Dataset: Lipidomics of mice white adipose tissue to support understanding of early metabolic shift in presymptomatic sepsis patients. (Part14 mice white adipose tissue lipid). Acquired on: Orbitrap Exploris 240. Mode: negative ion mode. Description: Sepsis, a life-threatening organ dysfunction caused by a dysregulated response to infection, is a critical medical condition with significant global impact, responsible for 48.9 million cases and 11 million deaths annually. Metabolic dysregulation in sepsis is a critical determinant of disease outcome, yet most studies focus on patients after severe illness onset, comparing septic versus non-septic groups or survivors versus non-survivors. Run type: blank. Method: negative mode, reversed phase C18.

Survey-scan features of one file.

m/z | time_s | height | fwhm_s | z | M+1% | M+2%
344.865 | 33 | 5.3e4 | 3 | - | - | -
475.808 | 33 | 3.4e4 | 5 | - | - | -
531.841 | 33 | 3.3e4 | 5 | - | - | -
300.902 | 34 | 4.6e4 | 9 | - | - | -
299.919 | 34 | 2.9e4 | 6 | - | - | -
412.852 | 34 | 2.7e4 | 5 | - | - | -
435.894 | 34 | 5.5e4 | 3 | - | - | -
673.831 | 34 | 4.2e4 | 3 | - | - | -
673.875 | 34 | 3.5e4 | 3 | - | - | -
605.844 | 34 | 3.2e4 | 5 | - | - | -
287.002 | 34 | 3.2e4 | 3 | - | - | -
667.857 | 34 | 2.7e4 | 4 | - | - | -
393.172 | 34 | 2.3e4 | 9 | - | - | -
439.888 | 35 | 5.7e4 | 5 | - | - | -
265.951 | 35 | 5.5e4 | 4 | - | - | -
634.891 | 35 | 5.4e4 | 3 | - | - | -
702.877 | 35 | 5.4e4 | 2 | - | - | -
580.865 | 35 | 5.2e4 | 2 | - | - | -
640.840 | 35 | 5.1e4 | 4 | - | - | -
802.816 | 35 | 5.0e4 | 3 | - | - | -
308.916 | 35 | 4.9e4 | 3 | - | - | -
870.804 | 35 | 4.7e4 | 3 | - | - | -
458.879 | 35 | 4.4e4 | 3 | - | - | -
503.881 | 35 | 4.3e4 | 3 | - | - | -
462.879 | 35 | 4.3e4 | 5 | - | - | -
258.916 | 35 | 4.0e4 | 9 | - | - | -
240.929 | 35 | 3.9e4 | 3 | - | - | -
575.863 | 35 | 3.8e4 | 3 | - | - | -
404.882 | 35 | 3.8e4 | 3 | - | - | -
711.837 | 35 | 3.6e4 | 3 | - | - | -
643.850 | 35 | 3.4e4 | 3 | - | - | -
329.085 | 35 | 2.9e4 | 6 | - | - | -
710.824 | 35 | 2.7e4 | 3 | - | - | -
574.848 | 35 | 2.4e4 | 4 | - | - | -
530.867 | 35 | 5.0e4 | 4 | - | - | -
592.837 | 35 | 4.7e4 | 5 | - | - | -
498.916 | 35 | 4.6e4 | 3 | - | - | -
724.808 | 35 | 4.5e4 | 3 | - | - | -
322.905 | 35 | 4.0e4 | 4 | - | - | -
507.876 | 35 | 4.0e4 | 4 | - | - | -
696.860 | 35 | 3.7e4 | 4 | - | - | -
860.784 | 35 | 3.7e4 | 3 | - | - | -
764.847 | 35 | 3.5e4 | 3 | - | - | -
792.793 | 35 | 3.5e4 | 3 | - | - | -
390.892 | 35 | 3.2e4 | 3 | - | - | -
531.883 | 35 | 3.0e4 | 4 | - | - | -
370.886 | 35 | 2.5e4 | 5 | - | - | -
393.893 | 35 | 2.4e4 | 3 | - | - | -
504.865 | 36 | 5.1e4 | 5 | - | - | -
210.884 | 36 | 4.4e4 | 21 | - | - | -
560.886 | 36 | 4.3e4 | 5 | - | - | -
628.873 | 36 | 3.4e4 | 5 | - | - | -
465.876 | 36 | 3.1e4 | 3 | - | - | -
728.812 | 36 | 3.1e4 | 7 | - | - | -
387.860 | 36 | 3.0e4 | 5 | - | - | -
796.799 | 36 | 2.7e4 | 5 | - | - | -
334.897 | 36 | 2.4e4 | 7 | - | - | -
660.824 | 37 | 5.4e4 | 6 | - | - | -
261.914 | 37 | 4.6e4 | 6 | - | - | -
248.981 | 37 | 4.5e4 | 3 | - | - | -
774.808 | 37 | 4.3e4 | 7 | - | - | -
220.986 | 37 | 4.0e4 | 4 | - | - | -
302.985 | 37 | 3.6e4 | 5 | - | - | -
384.875 | 37 | 3.4e4 | 7 | - | - | -
842.795 | 37 | 3.2e4 | 6 | - | - | -
312.982 | 37 | 3.2e4 | 3 | - | - | -
650.808 | 37 | 3.1e4 | 5 | - | - | -
631.821 | 37 | 2.9e4 | 5 | - | - | -
1026.253 | 37 | 2.7e4 | 9 | - | - | -
297.135 | 37 | 2.5e4 | 3 | - | - | -
634.822 | 37 | 2.4e4 | 9 | - | - | -
358.987 | 37 | 5.2e4 | 3 | - | - | -
424.911 | 37 | 4.8e4 | 7 | - | - | -
301.914 | 37 | 4.4e4 | 3 | - | - | -
492.899 | 37 | 4.3e4 | 5 | - | - | -
722.795 | 37 | 3.8e4 | 7 | - | - | -
247.984 | 37 | 3.2e4 | 9 | - | - | -
690.845 | 37 | 3.2e4 | 5 | - | - | -
319.873 | 37 | 3.1e4 | 5 | - | - | -
527.847 | 37 | 3.1e4 | 9 | - | - | -
331.906 | 37 | 2.8e4 | 3 | - | - | -
595.834 | 37 | 2.6e4 | 4 | - | - | -
311.943 | 37 | 2.3e4 | 4 | - | - | -
212.882 | 38 | 3.4e4 | 14 | - | - | -
339.956 | 39 | 5.1e4 | 4 | - | - | -
405.925 | 39 | 5.0e4 | 3 | - | - | -
331.924 | 39 | 4.5e4 | 3 | - | - | -
589.817 | 39 | 3.1e4 | 5 | - | - | -
712.774 | 39 | 2.9e4 | 6 | - | - | -
297.004 | 39 | 2.4e4 | 5 | - | - | -
299.026 | 39 | 5.2e4 | 5 | - | - | -
291.903 | 39 | 4.8e4 | 3 | - | - | -
224.028 | 39 | 4.8e4 | 7 | - | - | -
385.961 | 39 | 4.8e4 | 3 | - | - | -
282.009 | 39 | 4.6e4 | 3 | - | - | -
459.859 | 39 | 4.6e4 | 14 | - | - | -
391.872 | 39 | 3.8e4 | 13 | - | - | -
433.006 | 39 | 3.6e4 | 5 | - | - | -
498.848 | 39 | 2.9e4 | 7 | - | - | -
307.907 | 39 | 2.3e4 | 10 | - | - | -
573.790 | 39 | 2.3e4 | 3 | - | - | -
514.834 | 40 | 3.1e4 | 5 | - | - | -
427.858 | 40 | 2.7e4 | 8 | - | - | -
799.141 | 40 | 2.3e4 | 5 | - | - | -
214.783 | 41 | 3.6e4 | 7 | - | - | -
603.810 | 41 | 2.9e4 | 11 | - | - | -
401.033 | 41 | 2.5e4 | 5 | - | - | -
628.808 | 41 | 2.5e4 | 6 | - | - | -
324.757 | 41 | 2.4e4 | 3 | - | - | -
461.019 | 42 | 5.1e4 | 5 | 1 | 36 | -
598.007 | 42 | 2.4e4 | 5 | - | - | -
283.191 | 43 | 5.1e4 | 6 | - | - | -
373.045 | 43 | 5.1e4 | 5 | - | - | -
439.922 | 43 | 4.9e4 | 5 | - | - | -
507.025 | 43 | 4.7e4 | 3 | - | - | -
441.920 | 43 | 4.0e4 | 4 | - | - | -
481.941 | 43 | 3.6e4 | 3 | - | - | -
315.965 | 43 | 3.4e4 | 3 | - | - | -
279.895 | 43 | 3.2e4 | 21 | - | - | -
489.972 | 43 | 2.9e4 | 4 | - | - | -
227.129 | 43 | 2.8e4 | 8 | - | - | -
324.882 | 43 | 2.6e4 | 6 | - | - | -
272.959 | 43 | 2.5e4 | 9 | - | - | -
459.980 | 43 | 2.4e4 | 4 | - | - | -
451.948 | 43 | 4.5e4 | 3 | - | - | -
242.852 | 43 | 2.9e4 | 6 | - | - | -
618.786 | 43 | 2.7e4 | 7 | - | - | -
625.803 | 44 | 2.9e4 | 9 | - | - | -
521.829 | 44 | 2.8e4 | 14 | - | - | -
417.960 | 45 | 5.6e4 | 3 | - | - | -
371.041 | 45 | 5.4e4 | 4 | - | - | -
425.932 | 45 | 4.3e4 | 3 | - | - | -
386.931 | 45 | 4.2e4 | 4 | - | - | -
313.856 | 45 | 4.1e4 | 23 | - | - | -
356.923 | 45 | 3.9e4 | 47 | - | - | -
222.028 | 45 | 3.7e4 | 28 | - | - | -
405.011 | 45 | 3.7e4 | 3 | - | - | -
637.760 | 45 | 3.6e4 | 4 | - | - | -
622.857 | 45 | 3.1e4 | 10 | - | - | -
227.491 | 45 | 3.1e4 | 6 | - | - | -
616.840 | 45 | 3.0e4 | 12 | - | - | -
225.002 | 45 | 2.9e4 | 12 | - | - | -
297.908 | 45 | 2.7e4 | 4 | - | - | -
451.969 | 45 | 4.7e4 | 3 | - | - | -
486.881 | 45 | 4.7e4 | 34 | - | - | -
520.832 | 45 | 4.0e4 | 62 | - | - | -
278.908 | 45 | 3.2e4 | 18 | - | - | -
706.754 | 45 | 2.7e4 | 8 | - | - | -
216.780 | 45 | 2.7e4 | 20 | - | - | -
453.842 | 45 | 2.5e4 | 18 | - | - | -
716.777 | 46 | 3.5e4 | 6 | - | - | -
319.889 | 46 | 3.3e4 | 11 | - | - | -
440.829 | 46 | 3.1e4 | 43 | - | - | -
298.156 | 46 | 2.8e4 | 12 | - | - | -
684.826 | 46 | 2.7e4 | 15 | - | - | -
281.950 | 46 | 2.7e4 | 15 | - | - | -
285.207 | 46 | 2.6e4 | 9 | - | - | -
319.762 | 46 | 2.6e4 | 13 | - | - | -
410.812 | 46 | 2.4e4 | 10 | - | - | -
553.963 | 47 | 5.2e4 | 3 | - | - | -
289.938 | 47 | 5.0e4 | 5 | - | - | -
535.038 | 47 | 4.5e4 | 4 | - | - | -
313.238 | 47 | 3.6e4 | 9 | - | - | -
307.158 | 47 | 2.7e4 | 3 | - | - | -
293.884 | 47 | 2.5e4 | 9 | - | - | -
413.052 | 47 | 5.5e4 | 2 | - | - | -
491.121 | 47 | 4.5e4 | 3 | - | - | -
239.129 | 47 | 3.6e4 | 3 | - | - | -
473.851 | 47 | 3.2e4 | 44 | - | - | -
1026.254 | 47 | 2.7e4 | 5 | - | - | -
505.137 | 47 | 2.7e4 | 12 | - | - | -
291.200 | 47 | 2.6e4 | 20 | - | - | -
523.970 | 48 | 5.7e4 | 3 | - | - | -
246.852 | 48 | 3.4e4 | 13 | - | - | -
311.223 | 48 | 3.4e4 | 9 | - | - | -
324.882 | 48 | 3.1e4 | 10 | - | - | -
725.123 | 48 | 2.7e4 | 10 | - | - | -
411.927 | 49 | 5.6e4 | 3 | - | - | -
515.938 | 49 | 5.1e4 | 3 | - | - | -
513.941 | 49 | 4.9e4 | 4 | - | - | -
581.044 | 49 | 4.3e4 | 3 | - | - | -
373.040 | 49 | 3.5e4 | 3 | - | - | -
312.856 | 49 | 2.7e4 | 19 | - | - | -
447.063 | 49 | 2.5e4 | 3 | - | - | -
465.247 | 49 | 2.4e4 | 3 | - | - | -
419.958 | 49 | 5.5e4 | 3 | - | - | -
560.819 | 49 | 3.7e4 | 18 | - | - | -
670.029 | 50 | 3.5e4 | 10 | - | - | -
223.899 | 50 | 2.7e4 | 3 | - | - | -
490.993 | 50 | 2.3e4 | 4 | - | - | -
496.103 | 51 | 2.5e4 | 22 | - | - | -
213.872 | 51 | 2.5e4 | 3 | - | - | -
469.896 | 51 | 2.9e4 | 3 | - | - | -
880.212 | 51 | 2.7e4 | 5 | - | - | -
410.898 | 51 | 2.7e4 | 40 | - | - | -
680.758 | 51 | 2.6e4 | 15 | - | - | -
656.160 | 52 | 2.7e4 | 7 | - | - | -
435.948 | 53 | 4.6e4 | 3 | - | - | -
452.844 | 53 | 3.8e4 | 39 | - | - | -
525.988 | 53 | 3.8e4 | 4 | - | - | -
